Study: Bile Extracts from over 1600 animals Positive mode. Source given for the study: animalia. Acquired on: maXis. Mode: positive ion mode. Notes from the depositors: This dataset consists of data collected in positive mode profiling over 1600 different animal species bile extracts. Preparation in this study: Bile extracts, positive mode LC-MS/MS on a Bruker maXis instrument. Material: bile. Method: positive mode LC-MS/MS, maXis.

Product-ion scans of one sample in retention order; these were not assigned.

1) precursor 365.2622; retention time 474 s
121.0259, 10;
149.0230, 100;
150.0273, 13;
159.1137, 6;
167.0386, 12;
173.1308, 7;
213.1330, 7;
223.1016, 6;
239.1508, 7;
363.2617, 13

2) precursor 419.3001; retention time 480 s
146.9796, 23;
203.0410, 6;
221.0558, 18;
321.1179, 18;
321.1471, 40;
322.1420, 8;
416.3241, 7;
417.2702, 25;
417.3393, 35;
419.2977, 100

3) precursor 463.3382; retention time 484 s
192.0598, 6;
192.1094, 6;
381.2837, 7;
400.2474, 7;
430.2972, 6;
431.3239, 8;
432.2571, 10;
461.2649, 9;
461.3645, 20;
463.3382, 100

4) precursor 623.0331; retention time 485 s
269.9329, 12;
351.9577, 13;
393.9660, 18;
415.9628, 17;
455.9836, 15;
475.9784, 17;
477.9905, 45;
540.0067, 100;
558.0168, 37;
623.0335, 96

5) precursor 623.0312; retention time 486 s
333.9449, 15;
351.9542, 15;
393.9686, 24;
415.9698, 20;
455.9783, 17;
475.9814, 28;
477.9907, 33;
540.0067, 95;
558.0275, 24;
623.0346, 100

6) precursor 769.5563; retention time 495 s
184.0752, 43;
226.9545, 21;
375.3191, 19;
377.3007, 15;
379.2792, 45;
413.2635, 100;
414.2709, 18;
627.5106, 22;
627.5422, 29;
628.5399, 18

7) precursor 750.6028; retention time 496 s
184.0748, 4;
301.1400, 14;
413.2635, 100;
414.2676, 23;
415.2749, 4

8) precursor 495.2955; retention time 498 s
158.9631, 4;
184.8820, 6;
226.9527, 5;
360.3107, 4;
455.2707, 6;
492.3723, 7;
493.2670, 3;
493.3429, 8;
493.3766, 7;
495.2978, 100

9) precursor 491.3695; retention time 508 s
184.8852, 7;
216.9207, 8;
219.1745, 7;
268.1689, 6;
449.3195, 6;
488.3023, 9;
488.3794, 6;
489.3434, 18;
489.3787, 29;
491.3718, 100

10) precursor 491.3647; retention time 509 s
158.9635, 9;
182.9040, 6;
216.9161, 6;
218.9142, 5;
271.1800, 5;
448.3221, 6;
489.2743, 7;
489.3417, 16;
489.3943, 12;
491.3661, 100

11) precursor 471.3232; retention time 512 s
173.1081, 5;
200.9518, 11;
205.1947, 5;
213.1139, 5;
431.2980, 11;
433.2968, 6;
469.3094, 21;
471.3208, 100

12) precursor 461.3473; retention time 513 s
191.1538, 11;
200.9548, 8;
403.2738, 8;
419.2876, 9;
420.3072, 10;
428.3707, 9;
458.4718, 9;
459.2379, 9;
459.3204, 100;
459.4596, 13

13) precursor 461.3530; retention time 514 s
200.9481, 11;
201.1631, 8;
227.9125, 8;
389.3368, 14;
419.2808, 8;
421.2954, 9;
428.3405, 9;
458.2954, 8;
459.3218, 100;
459.3787, 48

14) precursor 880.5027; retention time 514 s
146.9808, 13;
200.9517, 17;
226.9553, 17;
305.9773, 25;
459.3166, 14;
461.3483, 23;
463.3741, 14;
812.5216, 100;
813.5265, 44;
814.5363, 29

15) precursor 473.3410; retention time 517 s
135.0034, 14;
135.0327, 8;
156.0958, 7;
200.9477, 25;
406.3386, 9;
431.2949, 8;
433.3149, 11;
470.4643, 14;
471.3194, 100;
471.3813, 11

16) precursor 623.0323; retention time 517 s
351.9581, 19;
393.9669, 28;
413.9739, 15;
455.9879, 25;
475.9927, 26;
477.9868, 43;
540.0045, 100;
541.0062, 22;
558.0103, 29;
623.0384, 78

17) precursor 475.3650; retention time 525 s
135.0015, 17;
184.8872, 14;
200.9488, 14;
204.0609, 8;
335.2164, 8;
433.3000, 10;
472.3307, 15;
473.2152, 8;
473.3284, 100;
473.4859, 11

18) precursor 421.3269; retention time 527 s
112.0766, 12;
146.9801, 26;
149.0229, 9;
158.9567, 14;
184.8887, 8;
221.0508, 23;
321.1422, 31;
322.1502, 10;
419.3353, 18;
421.3232, 100

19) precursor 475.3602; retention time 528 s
135.0030, 13;
200.9144, 6;
200.9547, 39;
408.0022, 6;
433.3027, 12;
472.3164, 7;
473.2182, 7;
473.2589, 10;
473.3382, 100;
473.4018, 26

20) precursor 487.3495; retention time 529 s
158.9616, 29;
184.8929, 7;
216.9195, 10;
344.2324, 6;
419.3387, 6;
447.3122, 8;
484.3318, 10;
485.3361, 57;
485.5048, 7;
487.3497, 100

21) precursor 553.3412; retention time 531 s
158.9589, 6;
216.9222, 7;
263.1958, 15;
313.1780, 100;
314.1823, 20;
315.1797, 10;
497.2176, 8;
497.2758, 25;
498.2849, 11;
551.4147, 7

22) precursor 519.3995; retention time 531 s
184.8834, 9;
249.9189, 8;
451.2429, 35;
452.2503, 8;
475.3549, 14;
476.3523, 10;
481.2815, 8;
488.3295, 10;
517.4065, 31;
519.3995, 100

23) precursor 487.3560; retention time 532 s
158.9555, 8;
216.9284, 9;
447.3354, 7;
459.1371, 5;
470.4597, 5;
484.3633, 5;
484.4772, 8;
485.3409, 37;
485.4962, 6;
487.3527, 100

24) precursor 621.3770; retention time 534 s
216.9192, 11;
226.9490, 14;
313.1786, 100;
314.1840, 14;
477.9748, 11;
540.0025, 37;
553.3879, 67;
554.3920, 27;
555.3922, 9;
619.4903, 20

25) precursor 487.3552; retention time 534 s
158.9651, 5;
216.9210, 10;
226.9492, 6;
430.4218, 5;
447.3448, 9;
448.3199, 9;
484.4850, 7;
485.2619, 5;
485.3236, 20;
487.3534, 100

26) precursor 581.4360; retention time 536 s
167.0582, 4;
184.8887, 10;
216.9383, 4;
226.9622, 4;
242.8363, 4;
381.2952, 4;
477.3617, 5;
539.3862, 4;
579.4539, 9;
581.4368, 100

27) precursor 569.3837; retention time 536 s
158.9606, 25;
184.8906, 7;
200.9522, 4;
226.9521, 31;
227.9551, 6;
329.1761, 5;
401.1954, 4;
566.3763, 5;
567.3830, 10;
569.3824, 100

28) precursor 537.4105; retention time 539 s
135.0038, 7;
200.9515, 29;
213.1290, 8;
419.3853, 6;
497.3509, 7;
499.3506, 6;
534.3962, 11;
535.3782, 12;
535.4340, 21;
537.4086, 100

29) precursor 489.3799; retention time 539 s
148.9282, 9;
158.9611, 21;
184.8859, 11;
216.9238, 27;
226.9521, 10;
447.3257, 9;
486.3200, 11;
486.4779, 11;
487.3506, 100;
487.4087, 53

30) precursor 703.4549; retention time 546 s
158.9643, 16;
184.0731, 14;
184.8914, 7;
226.9486, 72;
294.9362, 10;
362.8534, 11;
700.6279, 9;
701.4225, 11;
701.5652, 10;
703.4564, 100

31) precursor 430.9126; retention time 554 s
113.0975, 6;
134.9978, 8;
158.9654, 100;
170.1358, 7;
226.9478, 45;
428.3893, 6;
428.4309, 7;
429.2772, 6;
429.3338, 13

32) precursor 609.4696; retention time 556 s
135.0050, 7;
200.9530, 32;
270.9753, 5;
283.2653, 7;
309.1878, 6;
606.4749, 7;
607.4199, 6;
607.4528, 8;
607.4979, 14;
609.4698, 100

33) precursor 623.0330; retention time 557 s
158.9581, 18;
216.9207, 59;
226.9518, 47;
540.0073, 72;
558.0067, 16;
620.4080, 16;
620.4688, 18;
621.4127, 21;
621.4743, 19;
623.0302, 100

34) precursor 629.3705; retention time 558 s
135.0007, 6;
158.9640, 7;
218.9202, 11;
226.9516, 8;
499.3551, 6;
626.5145, 6;
627.4071, 8;
627.5293, 17;
627.6188, 7;
629.3613, 100

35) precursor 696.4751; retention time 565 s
158.9588, 5;
216.9188, 7;
226.9534, 13;
341.2862, 3;
416.3151, 4;
560.4984, 100;
561.4215, 5;
561.5037, 34;
562.5013, 6;
569.3908, 3

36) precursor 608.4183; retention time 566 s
135.0080, 12;
147.0813, 7;
153.0529, 6;
200.9526, 100;
218.9254, 12;
268.9438, 12;
283.2619, 9;
569.3806, 10;
605.4645, 8;
608.4197, 69

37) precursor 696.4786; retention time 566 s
158.9634, 9;
200.9485, 5;
216.9225, 11;
218.9204, 7;
226.9333, 8;
226.9570, 16;
240.1583, 5;
560.4987, 100;
561.5036, 32;
562.5024, 8

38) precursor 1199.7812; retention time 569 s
216.9220, 5;
226.9499, 6;
420.8839, 2;
444.9328, 2;
560.4924, 2;
663.5052, 2;
762.8519, 2;
1197.6256, 2;
1197.7720, 9;
1199.7720, 100

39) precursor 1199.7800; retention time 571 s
226.9498, 3;
227.9559, 2;
352.9031, 3;
362.9191, 2;
488.8672, 2;
564.2128, 2;
1197.5582, 2;
1197.6837, 3;
1197.7855, 3;
1199.7793, 100

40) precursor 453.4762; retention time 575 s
112.1039, 4;
148.9423, 3;
186.2185, 36;
214.2495, 18;
216.8668, 3;
242.2828, 32;
243.2858, 14;
286.2985, 4;
338.3718, 3;
453.4756, 100

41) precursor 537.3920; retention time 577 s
135.0009, 8;
200.9557, 29;
252.2697, 4;
256.2622, 5;
264.2657, 15;
265.2736, 4;
284.2933, 10;
522.5173, 4;
535.4296, 7;
537.3917, 100

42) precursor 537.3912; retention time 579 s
134.9957, 8;
200.9489, 45;
264.2687, 13;
264.9846, 6;
282.2690, 8;
369.2049, 8;
534.4420, 8;
535.4186, 6;
535.4680, 10;
537.3912, 100

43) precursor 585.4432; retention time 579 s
158.9638, 100;
176.0626, 39;
244.9859, 36;
529.3804, 59;
530.3609, 35;
542.4149, 49;
543.4780, 33;
582.4079, 45;
583.4380, 44;
583.4692, 50

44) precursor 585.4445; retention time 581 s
135.0009, 8;
158.9619, 10;
176.0623, 7;
177.0116, 8;
200.9505, 9;
529.3901, 14;
541.4083, 7;
543.4058, 9;
583.4459, 12;
585.4399, 100

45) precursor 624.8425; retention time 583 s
158.9623, 32;
216.9217, 33;
218.9174, 12;
226.9493, 55;
393.9660, 9;
477.9911, 10;
540.0063, 24;
622.0300, 100;
622.9859, 10;
623.0369, 21

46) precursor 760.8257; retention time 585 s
158.9634, 29;
184.0734, 67;
200.9577, 17;
216.9203, 48;
218.9124, 16;
226.9490, 100;
284.9090, 8;
294.9417, 8;
352.8929, 23;
362.8973, 11

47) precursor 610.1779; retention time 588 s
167.0550, 84;
200.9517, 100;
239.0947, 91;
285.0093, 71;
299.0624, 72;
355.0670, 98;
356.0708, 50;
357.0493, 28;
357.0717, 28;
418.9941, 35

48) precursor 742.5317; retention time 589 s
135.0075, 5;
200.9499, 17;
336.9238, 10;
460.1982, 10;
460.2736, 100;
461.2866, 27;
462.2819, 9;
672.6291, 3;
685.4249, 6;
742.5352, 47

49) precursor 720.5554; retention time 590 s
244.9744, 10;
438.2929, 100;
439.2943, 23;
460.2818, 10;
461.3008, 10;
495.2647, 11;
551.3206, 15;
607.3646, 12;
717.5161, 13;
720.5450, 51

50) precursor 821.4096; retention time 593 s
158.9625, 7;
226.9510, 6;
685.2446, 3;
685.4357, 100;
686.4399, 45;
687.4402, 12;
726.4656, 2

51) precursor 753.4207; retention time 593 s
216.9253, 7;
226.9511, 9;
615.3884, 8;
615.4980, 50;
616.4091, 6;
616.4780, 22;
617.5076, 6;
685.4313, 100;
686.4348, 44;
687.4490, 13

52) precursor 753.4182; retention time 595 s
158.9648, 10;
226.9458, 10;
615.4943, 71;
616.4938, 34;
617.4940, 14;
685.3367, 9;
685.4374, 100;
686.4418, 49;
687.4042, 8;
687.4511, 12

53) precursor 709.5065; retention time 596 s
495.2601, 32;
496.2688, 10;
551.3152, 38;
552.3406, 13;
607.3914, 18;
641.5142, 100;
642.5207, 28;
643.5077, 14;
663.4370, 12;
664.4611, 10

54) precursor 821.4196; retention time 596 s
158.9641, 43;
216.9251, 8;
226.9511, 24;
615.4811, 11;
616.5004, 7;
617.5198, 5;
685.4350, 100;
686.4441, 61;
687.4479, 13;
688.4466, 6

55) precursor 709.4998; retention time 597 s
495.2652, 18;
496.2759, 8;
551.3279, 16;
552.3273, 5;
607.3741, 10;
641.3843, 5;
641.5110, 100;
642.5121, 43;
643.5045, 12;
663.4436, 8

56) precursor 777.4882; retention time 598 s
158.9642, 17;
200.9532, 26;
216.9196, 9;
218.9114, 11;
226.9514, 19;
641.5054, 100;
642.5015, 43;
643.5177, 9;
721.4962, 8;
731.4912, 9

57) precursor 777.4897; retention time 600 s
200.9473, 11;
226.9461, 9;
270.9698, 6;
361.2654, 6;
640.5556, 5;
641.3684, 5;
641.5142, 100;
642.5228, 45;
643.4978, 9;
775.7061, 5

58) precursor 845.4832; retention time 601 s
158.9616, 69;
200.9534, 14;
216.9211, 7;
226.9514, 100;
227.9643, 9;
430.9063, 9;
484.9988, 7;
641.5090, 15;
642.5085, 9;
780.5616, 11

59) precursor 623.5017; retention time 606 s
158.9659, 57;
200.9541, 18;
216.9252, 89;
218.9176, 24;
226.9516, 75;
477.9950, 21;
540.0027, 30;
621.4476, 18;
621.9249, 23;
623.4925, 100

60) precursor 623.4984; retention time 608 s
158.9651, 33;
216.9206, 83;
218.9192, 18;
226.9509, 100;
393.9810, 29;
415.9624, 16;
455.9713, 24;
477.9853, 37;
540.0018, 84;
558.0101, 21

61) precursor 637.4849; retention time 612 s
158.9651, 18;
226.9519, 41;
263.1939, 10;
313.1789, 100;
314.1829, 23;
347.2861, 8;
397.2034, 7;
397.2746, 70;
398.2791, 24;
637.4792, 50

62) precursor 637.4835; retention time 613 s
158.9638, 12;
226.9522, 19;
263.1987, 8;
313.1792, 100;
314.1818, 18;
315.1829, 5;
397.2718, 79;
398.2764, 16;
399.2762, 5;
637.4821, 55

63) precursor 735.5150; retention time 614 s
158.9574, 7;
184.0687, 5;
200.9590, 4;
226.9486, 18;
349.1922, 7;
667.3998, 5;
667.5260, 100;
668.5303, 57;
669.4459, 5;
669.5323, 11

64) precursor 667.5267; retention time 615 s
135.0006, 12;
158.9620, 14;
200.9525, 17;
226.9516, 35;
270.9787, 8;
311.2922, 60;
312.2964, 11;
327.2289, 7;
496.2566, 8;
667.5276, 100

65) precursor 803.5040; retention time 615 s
146.9827, 6;
158.9635, 13;
200.9540, 8;
226.9533, 34;
362.9371, 8;
667.3826, 6;
667.5275, 100;
668.5348, 34;
669.4492, 5;
669.5193, 6

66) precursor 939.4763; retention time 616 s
158.9646, 26;
200.9488, 4;
216.9211, 6;
226.9508, 100;
294.9400, 11;
336.9099, 4;
362.9248, 8;
667.4406, 4;
667.5117, 4;
668.5216, 5

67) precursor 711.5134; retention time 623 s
158.9713, 8;
200.9529, 12;
226.9485, 10;
327.2309, 7;
373.2315, 6;
643.3723, 7;
643.5238, 100;
644.4708, 18;
644.5350, 45;
645.5338, 21

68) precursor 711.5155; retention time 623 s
200.9345, 3;
216.9218, 3;
226.9550, 4;
325.2155, 3;
327.2268, 2;
399.2333, 3;
643.3868, 6;
643.5266, 100;
644.5328, 50;
645.5355, 16

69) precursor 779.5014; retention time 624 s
146.9813, 8;
158.9606, 8;
184.0787, 4;
226.9488, 12;
575.5168, 5;
643.5308, 100;
644.4252, 5;
644.5284, 40;
645.5425, 14;
721.4886, 4

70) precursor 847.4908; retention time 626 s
146.9836, 5;
158.9607, 100;
200.9439, 8;
226.9483, 70;
227.9449, 5;
315.0001, 6;
643.5191, 27;
644.5190, 13;
780.5758, 5;
845.7037, 5

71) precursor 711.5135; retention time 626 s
200.9511, 3;
226.9507, 2;
643.3387, 3;
643.5240, 100;
644.3892, 4;
644.5292, 49;
645.5306, 10

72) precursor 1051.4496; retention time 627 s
158.9633, 13;
216.9176, 3;
226.8819, 3;
226.9501, 100;
227.9644, 4;
294.9438, 11;
298.0339, 2;
362.9188, 14;
430.9040, 5;
643.4933, 3

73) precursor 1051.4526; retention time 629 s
158.9672, 11;
200.9425, 6;
226.8923, 6;
226.9487, 100;
227.9531, 10;
294.9380, 10;
336.9333, 4;
362.9285, 24;
430.9234, 7;
644.5208, 4

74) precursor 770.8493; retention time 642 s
158.9647, 21;
163.9983, 3;
216.9075, 3;
226.9508, 100;
227.9586, 2;
294.8880, 3;
294.9348, 9;
362.9251, 13;
430.9132, 11;
643.5142, 3

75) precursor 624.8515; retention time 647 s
158.9648, 11;
216.9007, 7;
216.9249, 27;
226.9495, 40;
264.2636, 7;
540.0080, 19;
558.0153, 7;
622.0243, 100;
622.9951, 8;
623.0358, 19

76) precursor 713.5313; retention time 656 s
158.8853, 7;
158.9708, 8;
226.9232, 7;
226.9481, 14;
403.2851, 7;
645.3429, 8;
645.5410, 100;
646.5425, 37;
646.6005, 7;
647.5668, 10

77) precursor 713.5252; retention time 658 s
158.9680, 8;
200.9579, 7;
226.9492, 8;
644.5463, 6;
645.5394, 100;
646.5433, 39;
647.5035, 9;
647.5467, 10;
711.4302, 6;
711.6088, 6

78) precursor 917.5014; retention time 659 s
158.9614, 22;
226.9499, 100;
228.9522, 3;
243.9395, 5;
294.9378, 4;
362.9242, 5;
850.5527, 4;
850.6635, 20;
851.6801, 17;
852.6935, 6

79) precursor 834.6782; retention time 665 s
135.0063, 5;
158.9652, 15;
226.8682, 4;
226.9048, 10;
226.9531, 100;
270.9773, 8;
294.9356, 8;
362.9241, 27;
430.9181, 11;
834.6675, 15

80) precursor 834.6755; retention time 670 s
158.9687, 10;
205.0028, 4;
226.9521, 100;
240.8790, 4;
270.9795, 6;
294.9364, 23;
362.9303, 18;
430.9263, 15;
498.9168, 5;
834.6856, 13

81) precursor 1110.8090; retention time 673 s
158.9640, 17;
200.9529, 12;
226.9554, 100;
294.9376, 22;
362.9236, 46;
430.9108, 69;
498.8790, 17;
498.9106, 33;
566.8903, 30;
634.8782, 10

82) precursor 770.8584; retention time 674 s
158.9638, 17;
200.9543, 2;
226.9513, 100;
227.9560, 4;
294.9373, 7;
362.9242, 10;
430.9131, 7

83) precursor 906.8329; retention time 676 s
158.9642, 20;
226.9529, 100;
227.9540, 8;
270.9719, 3;
294.9471, 12;
362.9262, 34;
363.9515, 3;
430.9187, 29;
498.9026, 8;
566.8954, 5

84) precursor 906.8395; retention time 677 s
158.9660, 4;
226.8928, 4;
226.9515, 100;
294.9428, 12;
298.0224, 4;
362.8561, 4;
362.9293, 34;
430.9101, 29;
498.9071, 7;
634.8849, 4

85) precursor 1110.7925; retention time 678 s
158.9630, 12;
226.9500, 100;
270.9717, 19;
294.9351, 15;
362.9244, 50;
430.9134, 61;
498.8855, 20;
566.8909, 35;
634.8776, 18;
702.8909, 14

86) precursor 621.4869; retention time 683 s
216.9220, 21;
226.9451, 19;
331.9507, 13;
351.9569, 17;
475.9919, 11;
477.9858, 27;
540.0133, 47;
540.9839, 13;
558.0176, 20;
621.4924, 100

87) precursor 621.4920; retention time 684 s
216.9255, 16;
226.9470, 19;
393.9801, 19;
413.9729, 16;
476.0031, 33;
477.9925, 19;
539.9770, 18;
540.0157, 47;
558.0249, 21;
621.4860, 100

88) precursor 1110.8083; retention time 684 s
158.9675, 14;
226.9537, 100;
270.9868, 13;
362.9284, 65;
430.8513, 18;
430.9112, 70;
498.8604, 16;
498.9037, 23;
566.8890, 21;
634.8790, 13

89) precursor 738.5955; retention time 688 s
158.9684, 7;
200.9535, 7;
226.9485, 46;
362.9206, 8;
367.2378, 15;
670.6109, 100;
671.6108, 42;
672.6091, 14;
735.5862, 6;
736.5762, 14

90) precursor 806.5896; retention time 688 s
158.9656, 33;
184.0614, 7;
226.9518, 66;
270.9762, 17;
362.9164, 12;
430.9056, 10;
670.6072, 100;
671.5411, 12;
671.6160, 48;
672.6301, 13

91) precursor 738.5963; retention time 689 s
226.9487, 19;
270.9735, 5;
362.9155, 5;
367.2390, 12;
670.4753, 6;
670.6108, 100;
671.6151, 38;
672.6145, 10;
735.5889, 11;
736.5925, 9

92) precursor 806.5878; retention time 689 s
146.9828, 9;
158.9651, 7;
200.9547, 5;
226.9492, 26;
430.9121, 5;
670.6123, 100;
671.4087, 5;
671.6105, 41;
672.5524, 8;
672.6196, 14

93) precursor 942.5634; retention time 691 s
158.9630, 22;
226.9528, 100;
227.9547, 6;
270.9810, 3;
294.9382, 7;
362.9364, 4;
430.9078, 5;
670.6179, 22;
671.6096, 8;
672.6071, 3

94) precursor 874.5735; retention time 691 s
158.9657, 72;
200.9436, 4;
226.9506, 100;
227.9419, 4;
362.9211, 6;
670.5391, 4;
670.6125, 20;
671.6147, 10;
672.6254, 7;
736.6003, 4

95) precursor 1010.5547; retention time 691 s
135.0037, 4;
158.9631, 39;
226.9516, 100;
227.9560, 10;
294.9368, 5;
362.9244, 10;
430.9146, 5;
670.6180, 15;
671.6129, 5;
735.5907, 5

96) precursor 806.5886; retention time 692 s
158.9621, 4;
226.9543, 21;
227.9456, 4;
270.9726, 5;
367.2554, 6;
670.6129, 100;
671.6146, 50;
672.6118, 15;
674.6035, 4;
736.6105, 5

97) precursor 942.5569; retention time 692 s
158.9156, 5;
158.9641, 41;
226.9489, 100;
270.9759, 9;
294.9371, 18;
498.9106, 7;
634.8721, 5;
670.6125, 30;
671.6217, 10;
672.5826, 6

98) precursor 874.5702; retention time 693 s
158.9633, 89;
226.9489, 100;
228.9617, 7;
265.9731, 5;
270.9813, 9;
271.9805, 12;
362.9189, 8;
396.9081, 8;
670.6003, 15;
671.6060, 17

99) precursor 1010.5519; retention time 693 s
158.9654, 19;
226.9531, 100;
227.9608, 5;
294.9324, 11;
362.9259, 6;
430.9015, 7;
670.5032, 4;
670.6232, 8;
671.5596, 3;
736.5951, 4

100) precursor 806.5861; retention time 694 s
158.9596, 24;
184.0683, 7;
226.9521, 40;
270.9834, 7;
362.9247, 10;
430.9081, 8;
670.6115, 100;
671.5347, 12;
671.6149, 60;
672.5952, 10
